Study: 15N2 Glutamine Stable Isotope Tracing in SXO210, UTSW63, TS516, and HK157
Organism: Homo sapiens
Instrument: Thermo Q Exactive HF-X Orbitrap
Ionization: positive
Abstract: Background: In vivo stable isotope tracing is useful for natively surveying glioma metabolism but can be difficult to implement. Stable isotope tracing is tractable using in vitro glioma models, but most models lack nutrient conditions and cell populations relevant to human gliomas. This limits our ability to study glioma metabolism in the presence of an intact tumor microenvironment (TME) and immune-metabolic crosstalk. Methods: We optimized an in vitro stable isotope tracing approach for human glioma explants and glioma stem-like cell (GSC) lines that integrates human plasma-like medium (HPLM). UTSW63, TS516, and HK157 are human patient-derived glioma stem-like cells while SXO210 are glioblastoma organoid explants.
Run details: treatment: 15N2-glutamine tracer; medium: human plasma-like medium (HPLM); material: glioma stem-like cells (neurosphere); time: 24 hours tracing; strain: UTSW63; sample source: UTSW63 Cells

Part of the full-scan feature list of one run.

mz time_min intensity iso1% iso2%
188.091 1.73 8.8e4 - -
304.271 1.73 6.0e4 - -
337.272 1.73 4.7e4 - -
254.222 1.73 4.5e4 - -
540.328 1.73 3.7e4 - -
149.059 1.73 3.4e4 - -
269.098 1.75 1.9e5 - -
331.204 1.75 1.9e5 - -
98.984 1.75 1.7e5 - -
214.090 1.75 1.1e5 - -
144.982 1.75 7.3e4 - -
132.065 1.75 6.9e4 - -
370.294 1.75 6.9e4 - -
100.112 1.75 6.5e4 - -
76.058 1.75 5.6e4 - -
352.132 1.75 5.2e4 - -
415.210 1.75 4.9e4 - -
304.312 1.77 1.2e5 - -
176.875 1.77 8.6e4 - -
89.079 1.77 6.8e4 - -
310.200 1.77 6.1e4 - -
336.325 1.77 4.5e4 - -
289.256 1.77 4.3e4 - -
132.076 1.77 4.3e4 - -
508.339 1.77 3.5e4 - -
716.935 1.77 3.4e4 - -
111.055 1.79 8.6e4 - -
478.291 1.81 5.6e4 - -
341.304 1.81 5.3e4 - -
359.289 1.81 4.8e4 - -
365.304 1.81 3.4e4 - -
304.199 1.83 1.6e5 22 -
482.322 1.83 8.8e4 - -
73.039 1.83 5.2e4 - -
719.539 1.83 4.3e4 - -
143.081 1.83 3.9e4 - -
740.519 1.83 3.8e4 - -
75.043 1.83 3.8e4 - -
304.339 1.83 3.0e4 - -
193.054 1.85 8.6e4 - -
145.097 1.85 6.0e4 - -
438.296 1.85 5.4e4 - -
350.216 1.85 5.1e4 - -
98.096 1.85 4.8e4 - -
76.039 1.85 3.9e4 - -
99.055 1.87 2.2e5 - -
342.372 1.87 1.0e5 - -
89.059 1.87 7.5e4 - -
106.086 1.87 5.4e4 - -
227.211 1.87 4.5e4 - -
102.055 1.88 1.5e5 - -
147.055 1.88 1.2e5 - -
467.294 1.88 1.0e5 - -
130.086 1.88 7.5e4 - -
792.564 1.88 3.0e4 - -
212.152 1.88 2.6e4 - -
325.272 1.90 2.3e5 - -
180.174 1.90 2.1e5 - -
304.289 1.90 2.0e5 - -
452.275 1.90 1.2e5 - -
189.052 1.90 1.2e5 - -
163.147 1.90 9.4e4 - -
172.152 1.90 6.4e4 - -
304.268 1.90 6.3e4 - -
227.175 1.90 5.2e4 - -
246.242 1.90 5.1e4 - -
304.280 1.90 4.3e4 - -
334.337 1.90 4.3e4 - -
305.402 1.90 3.4e4 - -
208.169 1.92 2.0e5 - -
798.538 1.92 1.1e5 51 -
306.263 1.92 9.8e4 - -
344.297 1.92 9.2e4 - -
181.158 1.92 8.1e4 - -
103.086 1.92 7.7e4 - -
96.044 1.92 7.0e4 - -
504.247 1.92 6.9e4 - -
118.065 1.92 6.7e4 - -
468.307 1.92 6.2e4 - -
309.125 1.92 6.1e4 - -
770.507 1.92 6.0e4 - -
125.107 1.94 7.8e4 - -
124.112 1.94 7.1e4 - -
488.273 1.94 7.0e4 - -
346.309 1.94 5.9e4 - -
227.163 1.94 5.6e4 - -
170.096 1.94 5.5e4 - -
262.110 1.94 5.3e4 - -
75.067 1.94 4.8e4 - -
173.132 1.94 4.8e4 - -
824.553 1.94 4.6e4 - -
114.055 1.94 4.3e4 - -
191.142 1.94 3.8e4 - -
385.152 1.94 3.5e4 - -
105.070 1.94 3.3e4 - -
111.080 1.94 2.9e4 - -
214.035 1.96 1.0e5 - -
363.288 1.96 1.0e5 - -
85.076 1.96 1.0e5 - -
224.852 1.96 9.2e4 - -
304.328 1.96 7.8e4 - -
368.062 1.96 5.2e4 - -
794.602 1.96 4.7e4 - -
118.061 1.98 2.0e5 - -
187.143 1.98 8.1e4 - -
238.092 1.98 7.3e4 - -
454.291 1.98 6.3e4 - -
756.586 1.98 5.8e4 - -
315.344 1.98 5.0e4 - -
251.991 1.98 4.4e4 - -
826.570 1.98 3.0e4 - -
304.397 2.00 1.7e5 - -
270.314 2.00 1.5e5 - -
210.079 2.00 1.2e5 - -
126.091 2.00 7.4e4 - -
423.287 2.00 6.6e4 - -
302.304 2.00 5.5e4 - -
326.276 2.00 5.2e4 - -
190.107 2.00 5.1e4 - -
340.292 2.00 4.8e4 - -
153.063 2.02 2.5e5 - -
311.257 2.02 6.1e4 - -
313.273 2.02 4.3e4 - -
170.117 2.04 8.2e4 - -
76.074 2.04 5.2e4 - -
239.148 2.04 4.8e4 - -
172.132 2.04 4.6e4 - -
281.148 2.04 4.5e4 - -
75.043 2.04 4.5e4 - -
142.122 2.04 4.1e4 - -
213.240 2.04 3.6e4 - -
230.174 2.06 1.3e5 - -
76.073 2.06 9.5e4 - -
202.107 2.06 7.9e4 - -
252.156 2.06 6.3e4 - -
142.097 2.06 6.1e4 - -
107.085 2.06 6.0e4 - -
90.074 2.06 5.4e4 - -
169.037 2.06 5.0e4 - -
72.081 2.06 5.0e4 - -
136.112 2.06 4.5e4 - -
228.231 2.06 4.2e4 - -
156.101 2.06 4.1e4 - -
167.078 2.06 3.8e4 - -
426.260 2.06 3.7e4 - -
104.992 2.06 2.6e4 - -
124.086 2.08 1.8e5 - -
228.120 2.08 1.1e5 - -
312.325 2.08 1.1e5 - -
165.990 2.08 5.0e4 - -
454.387 2.08 2.5e4 - -
304.399 2.10 1.3e5 - -
125.071 2.10 9.0e4 - -
127.061 2.10 8.4e4 - -
157.133 2.10 5.3e4 - -
169.133 2.10 4.7e4 - -
524.296 2.10 4.2e4 - -
93.021 2.10 3.9e4 - -
562.342 2.10 2.9e4 - -
156.076 2.10 2.8e4 - -
124.052 2.12 1.9e5 - -
113.070 2.12 6.7e4 - -
256.299 2.12 5.4e4 - -
240.206 2.12 4.8e4 - -
178.985 2.12 4.6e4 - -
286.309 2.12 4.3e4 - -
188.127 2.12 3.9e4 - -
139.122 2.12 3.0e4 - -
741.528 2.12 2.5e4 - -
792.561 2.12 2.5e4 - -
226.143 2.12 2.4e4 - -
97.039 2.14 1.0e5 - -
119.060 2.14 8.7e4 - -
128.070 2.14 5.8e4 - -
187.126 2.14 4.9e4 - -
213.195 2.14 4.1e4 - -
130.049 2.14 3.2e4 - -
158.081 2.14 2.9e4 - -
836.537 2.14 2.8e4 - -
276.267 2.15 7.8e4 - -
82.052 2.15 5.4e4 - -
843.591 2.15 5.0e4 - -
385.152 2.15 4.3e4 - -
200.967 2.15 4.3e4 - -
789.543 2.15 3.6e4 - -
655.562 2.15 3.2e4 - -
796.617 2.15 2.8e4 - -
465.142 2.15 2.6e4 - -
98.060 2.15 2.1e4 - -
298.095 2.17 2.4e5 16 -
97.076 2.17 8.8e4 - -
828.512 2.17 4.7e4 - -
285.093 2.17 3.4e4 - -
213.123 2.17 3.2e4 - -
806.564 2.17 3.1e4 - -
584.354 2.17 2.6e4 - -
227.211 2.19 2.4e4 - -
318.278 2.19 2.3e4 - -
166.086 2.19 2.0e4 - -
115.050 2.21 3.8e4 - -
